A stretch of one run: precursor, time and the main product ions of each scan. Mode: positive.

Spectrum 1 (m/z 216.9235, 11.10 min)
strong (>30%): 215.1267
medium (5-30%): 80.9490 90.9783 214.2556 214.1451 85.9973
weak (<5%): 215.0914 82.9473 174.9569 84.9588

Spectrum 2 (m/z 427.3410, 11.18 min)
strong (>30%): 427.3409 90.9774 129.9893
medium (5-30%): 425.2843 319.2475 318.2382 425.3214 85.9973 158.9657 320.2574

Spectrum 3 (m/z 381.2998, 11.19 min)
strong (>30%): 80.9484 133.0239 145.9594 90.9785 85.9983 106.9514 107.9699 329.1423 148.0459 116.1053

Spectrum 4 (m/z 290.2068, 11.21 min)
strong (>30%): 290.2107
medium (5-30%): 288.1567 184.8882 288.1124 246.8798 82.9465 135.0054 287.1561 277.2196 90.9772

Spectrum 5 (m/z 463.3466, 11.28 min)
strong (>30%): 463.3401
weak (<5%): 226.9532 158.9658 129.9882 90.9781 294.9513 461.2864 461.3155 461.3970 80.9497

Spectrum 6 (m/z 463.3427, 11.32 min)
strong (>30%): 463.3402
medium (5-30%): 351.2145 90.9786 129.9900
weak (<5%): 239.0874 158.9668 352.2205 337.2323 353.2255 226.9548

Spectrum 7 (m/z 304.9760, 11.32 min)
strong (>30%): 129.9883 302.3070
medium (5-30%): 303.3083 85.9990 151.9708 303.1505 236.9896 90.9784 132.9898 62.9825

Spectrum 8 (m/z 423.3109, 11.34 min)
strong (>30%): 90.9776 146.9825 129.9893 135.0044 221.0554 321.1476 421.2083 421.2355 221.0741
medium (5-30%): 80.9477

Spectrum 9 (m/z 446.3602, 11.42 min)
strong (>30%): 443.3351 135.0042 444.3364 129.9882
medium (5-30%): 90.9779 158.9633 443.2554 132.9887 96.9228 151.0981

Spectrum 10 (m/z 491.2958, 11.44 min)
strong (>30%): 423.3103 424.3123
medium (5-30%): 90.9786 129.9886 489.3656 488.3607 265.9633
weak (<5%): 425.3173 489.4079 158.9660

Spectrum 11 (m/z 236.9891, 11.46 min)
strong (>30%): 85.9981 129.9879 234.2230
medium (5-30%): 234.1882 130.9907 62.9830 151.9686 90.9785 176.0845 223.0979

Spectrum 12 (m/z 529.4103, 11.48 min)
strong (>30%): 529.4081
medium (5-30%): 129.9898 90.9778 158.9645 527.3912 423.3085
weak (<5%): 135.0053 236.9837 424.3177 132.9875

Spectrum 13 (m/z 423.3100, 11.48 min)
strong (>30%): 318.2414 80.9490 90.9764 146.9836 221.0565 321.1418 421.2380 184.8861 132.9862 320.2535

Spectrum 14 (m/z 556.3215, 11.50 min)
strong (>30%): 129.9884 449.3240
medium (5-30%): 554.3679 255.9346 309.9907 265.9611 554.3121 85.9975 265.9809 216.9198

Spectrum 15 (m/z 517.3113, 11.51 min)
strong (>30%): 449.3254
medium (5-30%): 450.3287 226.9532 515.3554 515.3816 343.9820 514.4117 304.9757 101.0700 515.4163

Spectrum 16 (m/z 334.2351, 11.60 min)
strong (>30%): 91.0558 119.0874
medium (5-30%): 240.2716 129.9877 85.9992 90.9782 334.2331 212.2391 120.0904 332.2279

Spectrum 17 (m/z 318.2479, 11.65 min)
strong (>30%): 316.2291 315.1835
medium (5-30%): 250.1772 316.1858 315.2211 315.1401 257.2686 232.0901 233.0768 236.1644

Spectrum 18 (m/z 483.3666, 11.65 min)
strong (>30%): 483.3676
medium (5-30%): 135.0038 129.9888 481.2633 415.2816 413.2599 242.1176 174.0148 64.9779 90.9782

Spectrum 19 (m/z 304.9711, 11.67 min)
strong (>30%): 129.9888 302.3074
medium (5-30%): 85.9990 303.1443 303.3093 236.9869 130.9927 90.9784 303.1872
weak (<5%): 302.1982

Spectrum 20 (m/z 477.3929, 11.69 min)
strong (>30%): 477.3934 135.0035 129.9884
medium (5-30%): 365.2692 475.3056 236.9855 90.9768 339.1572 475.3999 231.0938

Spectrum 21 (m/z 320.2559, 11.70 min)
strong (>30%): 318.2420 320.2564
weak (<5%): 129.9895 90.9778 250.1791 318.2930

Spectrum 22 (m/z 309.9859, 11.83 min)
strong (>30%): 135.0041 107.9665 158.9657 307.1918
medium (5-30%): 308.2186 132.9877 307.1569 129.9867 90.9795 123.0426

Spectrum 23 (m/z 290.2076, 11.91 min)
strong (>30%): 290.2112
medium (5-30%): 90.9787 288.1559 120.9887 288.0904 185.1160 287.1021 156.9902 191.0611 248.1482

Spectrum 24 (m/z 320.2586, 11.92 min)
strong (>30%): 318.2415 320.2570
weak (<5%): 129.9892

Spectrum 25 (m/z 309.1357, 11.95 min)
strong (>30%): 135.0042 309.1317
medium (5-30%): 129.9893 107.9684 307.1881 90.9772 306.1600 306.1778 62.9837 306.2082

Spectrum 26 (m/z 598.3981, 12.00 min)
strong (>30%): 598.3973
medium (5-30%): 226.9534
weak (<5%): 236.9890 144.0769 158.9645 309.9946 532.8565 166.0897 197.9751 256.9679

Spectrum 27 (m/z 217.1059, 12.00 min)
strong (>30%): 215.1270 217.1064
medium (5-30%): 85.9987 80.9487 214.1413 214.2598 107.9680 134.0711
weak (<5%): 215.2599 160.0891

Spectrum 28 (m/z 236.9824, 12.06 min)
strong (>30%): 129.9892 85.9990
medium (5-30%): 130.9946 234.2183 62.9847 151.9720 194.1497 95.0602 124.0866 84.0819

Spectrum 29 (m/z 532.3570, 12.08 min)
strong (>30%): 532.3596 226.9527
medium (5-30%): 129.9906 197.9786 265.9663 158.9652 309.9904 529.4349 530.4183 530.3862

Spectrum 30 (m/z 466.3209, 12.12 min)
strong (>30%): 466.3183 265.9628
medium (5-30%): 226.9520 197.9772 129.9888
weak (<5%): 288.1548 90.9790 463.4056 464.4091 291.1550

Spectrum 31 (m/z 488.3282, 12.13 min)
strong (>30%): 488.3324
medium (5-30%): 214.9664 265.9635 129.9891
weak (<5%): 210.1083 226.9526 236.9870 170.0302 217.0834 486.3610

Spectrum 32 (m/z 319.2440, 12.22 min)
strong (>30%): 319.2448
medium (5-30%): 129.9888 317.1223 316.2267
weak (<5%): 317.2231 107.9671 232.0942 232.9796 236.9856 250.1785

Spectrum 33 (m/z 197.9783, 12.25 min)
strong (>30%): 85.9987 129.9889
medium (5-30%): 90.9783 62.9819 126.0894 126.1095 91.9796 180.1746 184.2236
weak (<5%): 84.0807

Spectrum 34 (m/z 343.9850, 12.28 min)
strong (>30%): 129.9897 341.2677 236.9857
medium (5-30%): 107.9689 151.9695 342.2689 133.0654 169.9810 85.9999 141.1267

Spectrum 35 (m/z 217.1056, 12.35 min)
strong (>30%): 215.1273 217.1062
medium (5-30%): 214.2528 85.9984 129.9905 214.1097 80.9488
weak (<5%): 90.9788 176.0869 173.1031

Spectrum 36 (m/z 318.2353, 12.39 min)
strong (>30%): 316.2271
medium (5-30%): 129.9872 315.1813 232.9796 315.1174 250.1752 85.9994 80.9480 184.8868 181.0554

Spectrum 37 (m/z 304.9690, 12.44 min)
strong (>30%): 129.9891 302.3075
medium (5-30%): 303.3099 85.9984 151.9703 236.9880 303.1398 303.1937 302.1583 302.2730

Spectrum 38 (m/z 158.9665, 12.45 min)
strong (>30%): 90.9782
medium (5-30%): 126.9683 144.0601 147.1021 157.0863 156.0772 117.9789 114.9566 65.0403 107.0616

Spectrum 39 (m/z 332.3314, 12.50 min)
strong (>30%): 332.3319 129.9886
medium (5-30%): 265.9628 197.9769 119.0870 330.3398 330.1534 330.2314 91.0570 90.9778

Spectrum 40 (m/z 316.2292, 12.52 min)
strong (>30%): 316.2278
medium (5-30%): 232.0987 314.2396 313.3676 314.3468 250.1777 182.9694 135.0036 233.0855 245.0774

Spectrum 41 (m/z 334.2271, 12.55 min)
strong (>30%): 129.9889 332.3334 332.2190 197.9753
medium (5-30%): 265.9645 331.2092 119.0859 90.9793 212.2392 85.9980

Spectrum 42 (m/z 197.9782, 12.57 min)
strong (>30%): 129.9886 85.9989
medium (5-30%): 90.9780 130.9932 137.0707 142.0871 182.1170 162.1073 101.1088 181.0461

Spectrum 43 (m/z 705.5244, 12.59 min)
strong (>30%): 705.5278
medium (5-30%): 265.9642 226.9556 158.9654 430.9117
weak (<5%): 362.9276 401.9389 333.9549 469.9156 294.9398

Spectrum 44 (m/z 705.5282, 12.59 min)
strong (>30%): 705.5261
medium (5-30%): 265.9649 226.9541 401.9361 362.9295 304.9757
weak (<5%): 270.9790 111.1159 469.9285 487.0721

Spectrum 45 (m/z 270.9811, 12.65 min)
strong (>30%): 135.0040
medium (5-30%): 254.2489 230.1418 106.0883 132.9876 256.2637 269.2129 129.9876 97.1054 269.1496

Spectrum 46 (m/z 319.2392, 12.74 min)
strong (>30%): 316.2252 317.1209 317.2124
medium (5-30%): 107.9674 232.0958 232.9816 317.1643

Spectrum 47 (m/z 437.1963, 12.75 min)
strong (>30%): 437.1961 129.9883 265.9617 304.9774
medium (5-30%): 197.9754 236.9864 232.0960 226.9575 130.9921 158.9655

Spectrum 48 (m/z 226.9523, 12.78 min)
strong (>30%): 90.9775
medium (5-30%): 148.0890 187.0961 115.9659 69.0721 120.0588 149.0682 79.0570 94.0660 110.1112

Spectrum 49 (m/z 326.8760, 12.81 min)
strong (>30%): 90.9780
medium (5-30%): 158.9645 129.9877 325.2020 243.8843 325.2381 325.1622 194.1188
weak (<5%): 245.8802 98.9837

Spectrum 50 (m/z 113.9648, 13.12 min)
strong (>30%): 72.9378
medium (5-30%): 57.9357 59.9314 73.9308 74.9376 71.9297 55.9354 70.9425 71.9525
weak (<5%): 75.9268

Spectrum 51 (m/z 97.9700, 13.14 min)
strong (>30%): 57.9362 59.9308 55.9350 71.9297 72.9377
medium (5-30%): 81.9382 61.9285 77.0031 79.0001 70.9409

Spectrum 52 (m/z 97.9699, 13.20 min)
strong (>30%): 55.9348 72.9375 71.9301 81.9382 57.9354 59.9316
medium (5-30%): 70.9598 67.9424 69.9371 56.9337

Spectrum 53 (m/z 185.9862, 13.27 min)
strong (>30%): 72.9379 97.9700 84.9606 100.9333 126.9683 56.9431 71.9302 55.9351 113.9647 128.9395

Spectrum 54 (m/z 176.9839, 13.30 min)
strong (>30%): 72.9384 92.9016 96.9391 71.9300 98.9765
medium (5-30%): 55.9352 84.9612 95.9750 94.8998 112.9915

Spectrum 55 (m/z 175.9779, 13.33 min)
strong (>30%): 72.9379 92.9011 90.9047 55.9354 71.9303
medium (5-30%): 96.9392 94.9004 97.9693 74.9346 70.9588

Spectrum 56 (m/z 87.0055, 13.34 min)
strong (>30%): 72.9371 55.9343 81.9393
medium (5-30%): 57.9373 68.9533 56.9363 79.9441 83.9386 82.9414 84.9507

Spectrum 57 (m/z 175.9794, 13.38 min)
strong (>30%): 72.9381 92.9023 71.9298 84.9610 89.9411 90.9050 74.9354 55.9352
medium (5-30%): 70.9585 141.9688

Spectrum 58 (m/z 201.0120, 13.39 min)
strong (>30%): 72.9380 97.9701 114.9848 84.9611 70.9592 128.9504 55.9352
medium (5-30%): 71.9305 113.9651 100.9334

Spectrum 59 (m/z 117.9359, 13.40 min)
strong (>30%): 72.9384 74.9381 78.9852 79.9436 57.9355 59.9302 81.9377 70.9578 69.9366 73.9393

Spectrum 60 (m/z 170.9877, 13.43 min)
strong (>30%): 131.9312 84.9606 72.9379 90.9043 161.9502 113.9641
medium (5-30%): 147.9709 112.9565 128.9516 130.9676

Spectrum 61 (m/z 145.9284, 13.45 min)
strong (>30%): 84.9610 72.9376
medium (5-30%): 62.9302 62.9824 71.9315 55.9346 57.9350 80.9927 90.9873 59.9301

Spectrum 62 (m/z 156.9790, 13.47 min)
strong (>30%): 72.9379 113.9647 128.9518
medium (5-30%): 114.9855 98.9767 117.9356 70.9589 132.9593 89.9413 142.9562

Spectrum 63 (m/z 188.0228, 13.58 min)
strong (>30%): 118.9441 128.9507 145.9304 84.9602 72.9377 100.9337 113.9644 97.9700 105.9361 117.9365

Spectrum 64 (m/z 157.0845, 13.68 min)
strong (>30%): 72.9380 98.9777 113.9650 128.9521 70.9591 114.9859
medium (5-30%): 142.9549 89.9413 132.9597 71.9302

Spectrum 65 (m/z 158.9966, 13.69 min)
strong (>30%): 72.9377 71.9301
medium (5-30%): 55.9348 70.9589 74.9337 56.9432 90.9483 98.9783 71.9521 113.9671

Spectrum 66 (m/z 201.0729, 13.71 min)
strong (>30%): 114.9855 97.9701 128.9515 141.9602 72.9376 84.9613 158.9725
medium (5-30%): 117.9360 159.9703 113.9653

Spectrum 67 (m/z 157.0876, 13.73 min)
strong (>30%): 72.9384 98.9773
medium (5-30%): 113.9654 71.9305 128.9516 132.9601 142.9552 55.9362 89.9422 116.9287

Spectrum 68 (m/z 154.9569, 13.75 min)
strong (>30%): 72.9376 113.9653 98.9763
medium (5-30%): 70.9587 142.9546 128.9521 83.9314 117.9367 115.9632 71.9299

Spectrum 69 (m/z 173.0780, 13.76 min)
strong (>30%): 90.9041 72.9382 71.9296 84.9605 70.9439 92.9027
medium (5-30%): 70.9588 108.9157 113.9858 113.9636

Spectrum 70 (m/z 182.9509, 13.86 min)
strong (>30%): 97.9701 141.9599
medium (5-30%): 113.9655 84.9606 72.9380 112.9570 98.9764 100.9327 115.9642 89.9405

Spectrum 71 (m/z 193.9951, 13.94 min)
strong (>30%): 135.0449 84.9612 155.9752 98.9768 153.9622 151.9611 130.9420 68.9432 125.9658 126.9590

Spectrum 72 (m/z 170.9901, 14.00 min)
strong (>30%): 84.9606 131.9314 90.9044 149.9418 147.9714 72.9385
medium (5-30%): 100.9922 161.9483 86.9531 128.9869

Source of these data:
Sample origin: Fusarium domesticum
Acquired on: impact
Sample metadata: treatment: monoculture (no partner); strain: 554A; medium: cheese curd agar
Project: Fungi IKproject pooledbiologicalreplicates MS2
Tags: fungi
Repository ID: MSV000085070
